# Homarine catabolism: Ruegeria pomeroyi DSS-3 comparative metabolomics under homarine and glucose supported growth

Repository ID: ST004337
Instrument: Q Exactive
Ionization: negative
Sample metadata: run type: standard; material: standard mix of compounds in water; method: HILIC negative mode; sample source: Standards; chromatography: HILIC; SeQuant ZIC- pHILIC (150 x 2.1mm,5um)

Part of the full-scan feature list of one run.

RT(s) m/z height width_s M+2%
488 116.0242 9.0e4 16 -
488 202.0727 8.8e4 5 -
488 119.0603 8.8e4 4 -
488 162.0777 8.2e4 11 -
488 174.9539 8.1e4 26 -
488 61.0167 8.0e4 6 -
488 160.0619 8.0e4 7 -
488 148.0618 8.0e4 5 -
488 190.0728 8.0e4 11 -
488 161.0824 7.1e4 13 -
488 216.0886 6.8e4 13 -
488 185.0824 6.4e4 34 -
488 89.0133 6.1e4 13 -
488 183.0668 5.6e4 13 -
488 158.0463 5.1e4 14 -
488 94.0286 5.0e4 29 -
488 151.0616 4.6e4 10 -
488 84.9895 4.2e4 9 -
488 94.0034 3.7e4 8 -
488 155.0354 3.7e4 9 -
489 194.9392 6.8e4 29 -
489 195.9054 4.9e4 8 -
489 146.9650 4.7e4 9 -
489 123.0665 4.6e4 11 -
489 180.9575 3.9e4 8 -
489 232.9243 9.3e4 27 -
489 122.9665 5.9e4 22 -
489 140.0455 4.7e4 17 -
490 235.9532 8.0e4 26 -
490 256.0858 4.4e4 43 -
490 156.9429 3.9e4 13 -
491 156.0558 5.2e4 13 -
491 228.0885 5.1e4 11 -
493 87.0188 4.4e4 38 -
494 61.0169 9.8e4 10 -
495 139.0211 4.0e4 6 -
496 311.9883 9.6e4 16 -
496 76.9868 7.8e4 9 -
496 110.0236 4.8e4 24 -
498 61.0016 1.2e5 10 -
